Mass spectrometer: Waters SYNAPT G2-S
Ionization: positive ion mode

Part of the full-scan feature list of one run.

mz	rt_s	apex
318.870	209	1.1e2
211.938	209	1.0e2
140.967	210	2.1e2
176.985	210	1.6e2
158.959	210	1.2e2
116.965	210	1.1e2
141.935	211	1.5e2
136.921	211	1.3e2
250.898	211	1.1e2
260.922	211	1.1e2
318.052	212	1.6e2
246.110	212	1.4e2
185.005	212	1.1e2
308.899	212	1.1e2
189.044	212	1.0e2
379.019	212	1.0e2
216.928	212	9.8e1
134.919	212	9.2e1
266.135	214	2.0e2
108.958	214	1.3e2
172.942	214	1.3e2
220.179	214	1.1e2
149.918	214	9.7e1
193.930	215	2.1e2
216.939	215	1.9e2
276.909	215	1.7e2
203.052	215	1.5e2
224.919	215	1.4e2
112.967	215	1.3e2
172.955	215	1.3e2
121.065	215	1.2e2
180.925	215	9.4e1
114.970	216	1.4e2
162.968	216	1.3e2
160.975	216	1.3e2
176.971	216	1.2e2
190.947	216	1.2e2
252.146	216	1.1e2
184.933	216	1.1e2
258.862	216	9.1e1
381.119	217	1.4e2
202.874	217	1.0e2
240.889	217	9.8e1
203.904	217	9.6e1
300.870	217	9.3e1
254.895	217	9.1e1
184.956	218	1.8e2
172.992	218	1.6e2
185.938	218	1.3e2
135.044	218	9.1e1
188.130	218	9.1e1
206.916	219	1.9e2
180.109	219	1.1e2
146.995	219	1.0e2
232.908	220	1.3e2
298.878	220	1.1e2
180.913	220	8.8e1
141.071	221	1.6e2
150.970	221	1.1e2
369.084	221	9.7e1
267.130	221	8.9e1
209.928	223	1.8e2
212.936	223	1.4e2
155.155	223	1.2e2
116.972	223	1.2e2
319.085	223	1.2e2
152.930	223	1.1e2
190.962	223	1.0e2
240.925	223	1.0e2
193.940	223	1.0e2
214.913	224	1.4e2
218.938	224	1.4e2
193.130	225	2.6e2
176.980	225	2.1e2
274.879	225	1.2e2
185.911	225	1.0e2
371.104	225	8.9e1
228.892	226	2.7e2
158.977	226	1.8e2
224.927	226	1.4e2
258.951	226	1.3e2
193.907	226	1.1e2
246.109	226	1.0e2
102.948	226	9.2e1
288.922	226	9.0e1
179.910	227	1.4e2
250.917	227	1.3e2
186.892	227	1.3e2
278.904	227	9.2e1
136.990	228	2.8e2
256.897	228	1.3e2
258.896	228	1.1e2
150.027	228	1.0e2
114.969	228	1.0e2
206.977	228	9.1e1
240.885	228	8.8e1
391.281	229	1.8e2
164.931	229	1.5e2
318.865	229	1.2e2
187.002	229	1.2e2
